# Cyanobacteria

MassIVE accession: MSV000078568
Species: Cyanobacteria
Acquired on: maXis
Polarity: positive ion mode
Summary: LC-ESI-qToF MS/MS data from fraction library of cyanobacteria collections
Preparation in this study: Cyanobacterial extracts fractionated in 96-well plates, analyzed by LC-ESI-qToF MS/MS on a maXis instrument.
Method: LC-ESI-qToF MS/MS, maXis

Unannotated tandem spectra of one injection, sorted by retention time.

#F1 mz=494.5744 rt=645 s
- top [> 50 %]: 130.1588, 226.9508, 492.5545
- high [15–50 %]: 158.9606, 218.9204, 271.2779, 290.1187, 320.8609, 431.4624, 453.7845, 463.2487, 469.2568, 489.7891, 490.5415, 491.3706, 491.4015, 492.4002, 492.8143

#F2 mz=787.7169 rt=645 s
- top [> 50 %]: 422.3384
- high [15–50 %]: 388.3549, 423.3417, 424.3512
- mid [4–15 %]: 158.9625, 237.1483, 287.0858, 389.3601, 403.0561, 423.1926, 424.4915, 425.5033, 430.9664, 447.9134, 497.3068, 580.2332, 784.5414, 785.5524

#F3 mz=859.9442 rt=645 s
- top [> 50 %]: 494.5646
- high [15–50 %]: 495.5702
- mid [4–15 %]: 158.9639, 226.9484, 240.2664, 266.2593, 366.3679, 492.5508, 494.3684, 522.5933, 794.5406

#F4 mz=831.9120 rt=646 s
- top [> 50 %]: 466.5324
- high [15–50 %]: 467.5353
- mid [4–15 %]: 201.8056, 216.9198, 226.9501, 227.9613, 256.0032, 259.0726, 315.1113, 422.8856, 430.9168, 443.1891, 456.8310, 465.3693, 466.6530, 468.5404, 544.3176, 765.5020

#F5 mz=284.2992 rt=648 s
- top [> 50 %]: 284.2953
- mid [4–15 %]: 96.0883, 107.0855, 109.1052, 114.0965, 122.0938, 146.0707, 177.1646, 191.1778, 215.8899, 219.2219, 221.9948, 240.2305, 242.1531, 245.8809, 268.2968, 282.1746, 282.2807

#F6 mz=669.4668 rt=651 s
- top [> 50 %]: 226.9514, 362.9221, 441.2411, 667.3139
- high [15–50 %]: 158.9594, 185.0381, 257.2178, 286.1493, 313.2806, 329.2290, 375.2356, 430.9036, 455.3303, 462.8723, 469.2797, 470.2873, 470.3228, 605.4072

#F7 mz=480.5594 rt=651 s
- top [> 50 %]: 158.9695, 214.0361, 229.2254, 230.2511, 264.8455, 368.9929, 371.1792, 413.2745, 476.4937
- high [15–50 %]: 441.2932

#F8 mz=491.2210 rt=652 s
- top [> 50 %]: 270.3127, 488.3362, 489.3054, 489.3476
- high [15–50 %]: 125.1004, 158.9619, 184.8892, 195.1160, 242.2421, 242.2835, 366.9100, 378.3576, 389.3128, 434.8802, 459.9480, 485.3365, 488.2832, 488.8310

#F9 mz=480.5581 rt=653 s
- top [> 50 %]: 137.1307, 160.0631, 392.3524, 441.3006
- high [15–50 %]: 252.2629, 284.8113, 478.4065, 478.5309

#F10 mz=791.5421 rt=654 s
- top [> 50 %]: 317.2042, 362.9259, 422.3358, 497.3090, 498.3233
- high [15–50 %]: 226.9516, 313.2703, 388.8553, 424.4841, 430.9145, 439.5042, 447.9015, 456.8354, 495.5806, 524.8309, 535.2907, 789.4464, 789.4876

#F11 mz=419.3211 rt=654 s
- top [> 50 %]: 127.1525, 223.2087, 254.2869, 284.8347, 328.8286, 350.1805, 376.3588, 417.3401
- high [15–50 %]: 417.2926

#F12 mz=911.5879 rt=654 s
- top [> 50 %]: 226.9494, 430.9378, 545.5638, 631.3276, 632.3353, 909.6696
- high [15–50 %]: 158.9610, 275.1800, 320.2307, 345.1964, 382.2896, 435.3290, 435.8769, 469.3051, 570.3430, 683.3591, 730.4399, 909.5661

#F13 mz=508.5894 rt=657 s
- top [> 50 %]: 226.9594, 284.2945, 306.8949
- high [15–50 %]: 99.1142, 158.9648, 200.2063, 228.0321, 256.3054, 441.2994, 446.3659, 448.8292, 464.5490, 469.7801, 470.3669, 505.3721, 506.3248, 506.3975, 506.7910

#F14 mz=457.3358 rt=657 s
- top [> 50 %]: 457.3308
- high [15–50 %]: 154.0918, 211.9597, 222.1101, 232.2734, 252.8823, 303.2693, 320.8599, 393.2047, 455.3321

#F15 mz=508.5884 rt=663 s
- top [> 50 %]: 508.5837
- mid [4–15 %]: 205.2507, 226.2525, 226.9564, 256.2837, 270.3217, 284.2975, 294.8991, 299.1991, 390.3332, 441.2927, 442.3805, 463.8719, 468.7975, 506.5569
- low [≤ 4 %]: 257.2732, 493.4881, 506.3084

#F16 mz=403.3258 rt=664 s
- top [> 50 %]: 195.0128, 247.1296, 289.8948, 307.1525, 322.9818, 335.2433, 337.1367, 374.3295, 385.2675, 387.9129, 400.3524, 401.2094, 401.3069, 401.3594

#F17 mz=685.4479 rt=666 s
- top [> 50 %]: 619.4512
- high [15–50 %]: 121.1013, 149.0560, 182.0800, 226.9513, 243.9441, 248.1039, 391.2368, 405.1289, 430.9219, 446.4826, 447.9115, 514.3052, 566.8873, 617.4349, 621.3779, 672.8746, 683.4808

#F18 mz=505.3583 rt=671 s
- top [> 50 %]: 108.0000, 191.9650, 197.1375, 249.2610, 301.2544, 303.2755, 305.2895, 347.2942, 371.2689, 415.4207, 438.3599, 473.3223, 502.5026, 502.6601, 503.4545, 503.4968, 503.5844
- high [15–50 %]: 295.0265

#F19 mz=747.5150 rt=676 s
- top [> 50 %]: 469.2761, 519.2923
- high [15–50 %]: 115.0758, 123.1179, 172.9266, 185.0431, 226.9482, 261.2185, 285.2441, 465.2851, 470.2781, 520.2996, 669.4545, 709.3823, 710.3726, 711.3708, 744.8303, 745.8228

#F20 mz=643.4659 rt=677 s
- top [> 50 %]: 226.9542, 231.0969, 248.1818, 320.2368, 365.2509, 371.1898, 384.2092, 504.3415, 544.5351, 641.4568
- high [15–50 %]: 150.8568, 158.9661, 205.0785, 263.1277, 263.1599, 285.1563, 437.1858, 640.9485

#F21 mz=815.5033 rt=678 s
- top [> 50 %]: 747.4974, 748.5025
- high [15–50 %]: 469.2730, 749.5060
- mid [4–15 %]: 147.1218, 212.2078, 226.9534, 260.1495, 323.2047, 447.2905, 519.2860, 520.2939, 748.4156, 769.4877, 813.4474

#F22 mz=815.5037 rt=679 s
- top [> 50 %]: 747.5032, 748.5074
- high [15–50 %]: 469.2778
- mid [4–15 %]: 226.9472, 296.2435, 447.2998, 470.2780, 519.2988, 520.2952, 705.4672, 748.1721, 749.5037, 769.4850, 770.5007

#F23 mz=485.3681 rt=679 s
- top [> 50 %]: 119.0862, 172.1173, 209.1237, 216.9330, 256.3001, 258.2795, 289.7840, 336.1124, 353.2715, 390.3210, 417.3034, 439.3377, 449.1117, 452.3061, 482.5344, 482.7977, 483.3899
- high [15–50 %]: 483.5574

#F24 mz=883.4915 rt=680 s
- top [> 50 %]: 747.4999
- high [15–50 %]: 748.5071
- mid [4–15 %]: 226.9485, 246.8802, 308.9009, 367.0959, 469.2764, 470.2736, 495.5501, 519.2950, 543.2703, 575.2750, 593.8092, 634.8470, 749.5121, 865.4908, 881.5119, 881.5901

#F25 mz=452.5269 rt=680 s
- top [> 50 %]: 450.3711
- mid [4–15 %]: 135.0828, 182.8439, 185.9004, 200.8629, 228.2686, 247.0334, 259.0221, 325.2763, 382.3055, 385.1806, 391.3558, 450.7405

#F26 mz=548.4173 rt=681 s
- top [> 50 %]: 475.3013, 497.2782
- high [15–50 %]: 282.2804, 307.1092, 441.2149, 450.3602, 545.3979, 545.5416, 546.3563, 546.4025, 546.5662
- mid [4–15 %]: 209.0223, 305.1642, 321.1355, 419.2447, 534.5686, 545.3249, 545.3646

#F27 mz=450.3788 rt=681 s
- top [> 50 %]: 226.9473
- high [15–50 %]: 178.9885, 185.0759, 187.0278, 197.1003, 201.0910, 225.0886, 228.2710, 237.0718, 263.2637, 350.8099, 352.8068, 364.1873, 414.8368

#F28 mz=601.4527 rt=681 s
- top [> 50 %]: 599.4263
- high [15–50 %]: 226.9488
- mid [4–15 %]: 158.9769, 167.0650, 179.1190, 194.1301, 223.0478, 294.9342, 362.9329, 363.9480, 405.2970, 430.9148, 471.3218, 529.3950, 533.0006, 558.5471, 580.6360, 598.4053

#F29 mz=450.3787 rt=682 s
- top [> 50 %]: 176.9725, 189.0223, 205.0931, 235.1745, 259.0873, 259.2300, 387.4131

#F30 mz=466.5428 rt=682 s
- top [> 50 %]: 141.1023, 143.1196, 158.9990, 187.1183, 197.1022, 213.9963, 261.1726, 308.8918, 418.4780, 437.4647, 463.4311

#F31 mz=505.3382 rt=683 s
- top [> 50 %]: 184.9282, 263.1250, 291.1613, 315.3130, 373.3022, 388.9465, 488.4399, 503.5138
- high [15–50 %]: 159.1550, 182.1014, 197.1106, 203.1195, 321.3327, 323.3090, 502.4710, 502.5989, 503.4418, 503.6538

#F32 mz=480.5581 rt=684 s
- top [> 50 %]: 95.1269, 105.1219, 343.3904, 441.5423
- high [15–50 %]: 165.2066, 247.2782, 477.7013, 478.5858

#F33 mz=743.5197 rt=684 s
- top [> 50 %]: 469.4915, 633.7271, 741.9958
- high [15–50 %]: 125.1552, 140.0173, 166.0008, 229.0536, 357.9134, 363.0946, 391.4576, 432.1345, 443.0912, 478.5423, 497.5467, 517.7736, 531.5950, 615.7201, 634.7701

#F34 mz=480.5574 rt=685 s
- top [> 50 %]: 123.0970, 295.0757, 342.2885, 411.3553, 480.5504

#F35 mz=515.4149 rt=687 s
- top [> 50 %]: 193.1655, 237.1662
- high [15–50 %]: 151.0738, 158.9994, 194.1700, 211.2592, 227.0081, 249.1450, 278.8661, 380.9600, 417.4011, 453.8866, 472.9066, 473.2140, 512.4512, 512.9431, 513.4824, 513.5873

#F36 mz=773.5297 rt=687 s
- top [> 50 %]: 227.0037
- high [15–50 %]: 159.0053, 237.2842, 363.0117, 407.3672, 431.0152, 495.4080, 519.4066, 635.0130, 771.0411
- mid [4–15 %]: 289.2134, 295.0076, 407.0579, 454.4465, 455.2914, 496.4107, 499.0219, 567.0112

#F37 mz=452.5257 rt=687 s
- top [> 50 %]: 179.0255, 202.0854, 229.9099, 257.2469, 297.3726, 307.3302, 381.3869, 382.3872, 383.4701, 389.3275, 449.4469, 450.3482, 450.3862, 450.4317, 450.4745

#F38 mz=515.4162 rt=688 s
- top [> 50 %]: 193.1218, 237.1107
- high [15–50 %]: 124.1139, 184.8892, 194.1205, 226.9492, 238.1088, 243.9417, 266.2562, 319.2125, 362.9313, 363.9406, 378.9187, 417.2996, 469.3606, 512.3977, 513.3364, 513.3668

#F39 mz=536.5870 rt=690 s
- top [> 50 %]: 100.0277, 142.9396, 152.1410, 207.9680, 243.9429, 254.9856, 268.3196, 280.8748, 282.3176, 283.1175, 284.2984, 296.3289, 318.8006, 336.9226, 465.7848, 472.7868, 521.5759, 533.5622

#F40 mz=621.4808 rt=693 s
- top [> 50 %]: 226.9493, 394.2664, 477.3576, 550.4787, 618.4700, 619.4299, 619.4724
- high [15–50 %]: 179.1801, 211.0557, 217.9202, 282.3169, 295.1508, 478.3566, 485.2483, 492.5447, 510.3404, 603.4406, 619.3227

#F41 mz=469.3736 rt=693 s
- top [> 50 %]: 466.5327, 467.5345
- high [15–50 %]: 467.7935
- mid [4–15 %]: 116.0516, 172.1125, 204.0852, 215.7895, 228.9600, 254.0611, 268.9518, 273.0342, 282.3204, 352.7992, 441.3349

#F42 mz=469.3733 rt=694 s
- top [> 50 %]: 469.3677
- high [15–50 %]: 466.5339
- mid [4–15 %]: 467.5403
- low [≤ 4 %]: 109.1092, 129.9940, 169.1506, 172.1142, 215.2497, 216.2642, 226.9520, 329.1937, 336.9414, 366.0025, 439.1669, 440.8327, 466.3011, 467.2942, 467.3705

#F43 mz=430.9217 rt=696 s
- top [> 50 %]: 226.9517, 429.3737
- high [15–50 %]: 158.9660, 165.0914
- mid [4–15 %]: 105.0667, 145.1005, 158.0754, 162.0692, 163.1112, 173.1372, 177.0878, 191.1075, 192.1230, 359.2868, 362.9204, 401.3536, 402.3631, 428.3682

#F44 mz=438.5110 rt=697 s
- top [> 50 %]: 107.9922, 159.0049, 210.0436, 215.1517, 227.0072, 244.0026, 274.0253, 303.2341, 304.1221, 362.9082, 371.2519, 373.2227, 406.2603, 434.2580, 435.3994, 435.4576, 436.4218, 436.5299

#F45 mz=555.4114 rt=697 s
- top [> 50 %]: 227.0082, 244.0041, 343.3024, 464.4232, 497.3950, 552.7318
- high [15–50 %]: 161.1734, 165.1585, 166.1723, 291.7299, 329.0802, 355.2137, 441.3216, 455.4966, 551.7654, 553.4259, 553.5472, 553.7211

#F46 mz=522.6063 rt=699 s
- top [> 50 %]: 519.4917, 520.6979
- high [15–50 %]: 184.9290, 213.1576, 227.0054, 250.9424, 279.2952, 320.9406, 331.9491, 388.9438, 389.9643, 479.6533, 481.4729, 488.4383, 489.9440, 519.9589, 520.4698, 520.5308

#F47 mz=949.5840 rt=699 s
- top [> 50 %]: 503.3659, 504.3677, 534.3843, 535.4025, 536.4026, 593.4150
- high [15–50 %]: 227.0042, 337.0129, 462.3469, 478.3754, 479.3679, 492.3642, 536.3577, 565.3723, 594.4141, 637.4124, 681.4502, 749.5240

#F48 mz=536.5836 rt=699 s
- top [> 50 %]: 159.0045, 282.3507, 507.1750, 533.5414, 533.6764
- high [15–50 %]: 105.0929, 184.1542, 196.1785, 232.9807, 355.1790, 412.4089, 469.9161, 494.6653, 506.7223, 509.4908, 533.4626, 533.5822, 533.9620

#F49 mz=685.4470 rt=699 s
- top [> 50 %]: 158.9945, 207.1452, 213.2401, 227.0049, 249.1640, 335.3377, 360.3030, 363.0256, 447.3626, 465.3427, 519.4916, 528.3944, 577.7125, 615.6435, 617.6108, 621.6184, 683.6312, 683.7659

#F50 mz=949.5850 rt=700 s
- top [> 50 %]: 534.2596
- high [15–50 %]: 226.9512, 353.1664, 476.2641, 503.2440, 504.2494, 505.2515, 535.2504, 565.2471, 593.2717, 594.2786, 625.2708, 681.2991, 801.3270
- mid [4–15 %]: 480.2460, 579.2548, 621.2723, 640.3395

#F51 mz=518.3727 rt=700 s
- top [> 50 %]: 329.2451
- high [15–50 %]: 187.1506, 210.1205, 212.1071, 214.1120, 226.9501, 238.1275, 243.2160, 243.9417, 270.3208, 315.2320, 330.2492, 468.8784, 515.3537, 516.3613, 516.4562, 516.5034, 516.5540

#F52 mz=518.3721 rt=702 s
- top [> 50 %]: 226.9510, 243.9401, 329.2382, 515.3428, 518.3652
- high [15–50 %]: 137.1309, 205.1593, 216.9320, 222.1873, 244.8425, 447.2664, 459.3304, 479.3493, 481.2960, 498.4345, 501.3537, 516.2585, 516.5131

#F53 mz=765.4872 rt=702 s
- top [> 50 %]: 697.4893, 698.4930
- high [15–50 %]: 158.9670, 226.9524, 430.9151, 498.9069, 699.4830, 765.4918
- mid [4–15 %]: 146.1162, 315.1972, 362.9286, 469.2770, 522.5999, 634.8903, 698.6155, 700.4967, 723.5399, 761.4841

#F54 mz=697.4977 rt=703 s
- top [> 50 %]: 430.9163, 469.2752
- high [15–50 %]: 158.9613, 226.9521, 243.0820, 285.2428, 362.9314, 470.2812, 566.8818, 694.6230, 695.5045
- mid [4–15 %]: 109.0320, 218.9380, 320.8682, 321.1791, 550.3760, 551.3617, 694.4712

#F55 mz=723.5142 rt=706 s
- top [> 50 %]: 469.2749, 495.2936, 685.4324, 719.8261
- high [15–50 %]: 140.0456, 185.0412, 185.8869, 226.9515, 238.2200, 313.2425, 424.2688, 441.2538, 443.7752, 447.9020, 470.2754, 496.2959, 512.3134, 609.2736

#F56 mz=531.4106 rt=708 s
- top [> 50 %]: 191.1499, 253.1660
- high [15–50 %]: 159.0033, 227.0054, 363.0257, 529.5029
- mid [4–15 %]: 123.9929, 174.1774, 191.2338, 209.1638, 210.1677, 228.0220, 234.2195, 257.0179, 283.3159, 347.3493, 409.2347, 457.5338

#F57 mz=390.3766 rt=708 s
- top [> 50 %]: 135.0871, 179.0347, 184.9334, 189.0271, 231.8948, 346.8597, 351.9082, 352.3794, 368.9396

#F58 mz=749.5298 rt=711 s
- top [> 50 %]: 469.2741, 521.3062, 747.5758, 747.8474
- high [15–50 %]: 226.9482, 254.2872, 407.3562, 438.2746, 470.2759, 470.3183, 522.3187, 635.4462, 709.3779, 710.3836, 713.3858, 745.8192, 746.8480, 747.4988

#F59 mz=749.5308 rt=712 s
- top [> 50 %]: 469.2772, 521.3081, 746.8442, 747.5743
- high [15–50 %]: 285.2497, 338.2754, 470.2822, 522.3124, 709.3792, 711.3880, 747.8530
- mid [4–15 %]: 127.0406, 185.0358, 203.0523, 226.9488, 243.0882, 286.2510, 747.5078

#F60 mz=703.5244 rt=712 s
- top [> 50 %]: 226.9501
- high [15–50 %]: 105.0724, 158.9628, 235.1855, 295.8807, 321.1722, 362.9264, 377.2247, 378.2382, 430.9113, 479.2592, 498.9116, 564.3611, 566.8916, 591.3914, 592.3898, 700.5176, 701.5610

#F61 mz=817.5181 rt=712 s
- top [> 50 %]: 749.5190
- high [15–50 %]: 469.2740, 750.5233
- mid [4–15 %]: 97.0309, 139.0746, 207.0222, 239.2318, 362.9302, 470.2805, 521.3105, 748.6758, 749.6312, 751.5187, 771.4890, 773.5103, 814.4677, 815.5796, 815.6516

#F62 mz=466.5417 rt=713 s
- top [> 50 %]: 226.9490, 242.2770, 464.5217
- high [15–50 %]: 158.9623, 262.8675, 282.8902, 388.2007, 431.2695, 442.2923, 463.3703, 464.2704

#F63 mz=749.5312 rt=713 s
- top [> 50 %]: 749.5210
- mid [4–15 %]: 469.2791, 747.5786
- low [≤ 4 %]: 185.0411, 211.2041, 226.9498, 243.0851, 285.2423, 470.2801, 471.2851, 521.3137, 522.3132, 523.3169, 709.3867, 710.3793, 746.8540, 747.5024, 747.8483

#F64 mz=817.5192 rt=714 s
- top [> 50 %]: 749.5183
- high [15–50 %]: 750.5209, 751.5201
- mid [4–15 %]: 153.0537, 226.9527, 240.0333, 271.9976, 325.2305, 331.0169, 337.2673, 469.2784, 470.2761, 471.2808, 521.3152, 587.4763, 594.4172, 813.4370, 815.6351

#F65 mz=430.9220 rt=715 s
- top [> 50 %]: 226.9523
- high [15–50 %]: 158.9622
- mid [4–15 %]: 153.0489, 205.1228, 227.9554, 228.9576, 320.8698, 362.9234, 428.2339, 429.3213, 429.3623

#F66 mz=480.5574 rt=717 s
- top [> 50 %]: 480.5508
- mid [4–15 %]: 107.9644, 210.1175, 226.9439, 243.9427, 256.2483, 256.2922, 301.1689, 315.1576, 413.2657, 415.0966, 439.1576, 460.9346, 474.3543, 477.3849, 478.4988

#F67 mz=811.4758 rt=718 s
- top [> 50 %]: 555.2178, 583.2518
- high [15–50 %]: 146.1198, 158.9660, 226.9520, 270.9827, 286.9781, 297.1137, 330.0420, 335.2621, 351.1604, 543.4083, 556.2275, 584.2510, 807.5498, 808.5937, 809.4504, 809.5198

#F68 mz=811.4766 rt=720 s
- top [> 50 %]: 811.4647
- high [15–50 %]: 583.2500
- mid [4–15 %]: 329.0339, 555.2230, 556.2248, 583.3700, 584.2622, 585.2474, 809.5298
- low [≤ 4 %]: 226.9568, 230.9861, 362.9171, 430.2864, 430.9221, 435.3920, 535.2378, 643.6840, 747.5055

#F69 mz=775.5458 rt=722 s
- top [> 50 %]: 226.9514, 469.2774, 773.4034
- high [15–50 %]: 228.9573, 252.0951, 363.9282, 405.9225, 430.9163, 470.2705, 495.2914, 547.3328, 548.3212, 595.3319, 631.4153, 704.5197, 772.5787, 773.3566, 773.6034

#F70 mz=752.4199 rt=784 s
- top [> 50 %]: 709.3923, 710.3975, 711.3936
- high [15–50 %]: 226.9566, 712.3965, 713.3968
- mid [4–15 %]: 362.9346, 430.9236, 447.9062, 551.7740, 693.3733, 694.3553, 712.4907, 748.8672, 749.5308, 750.2844, 750.4420, 750.5298
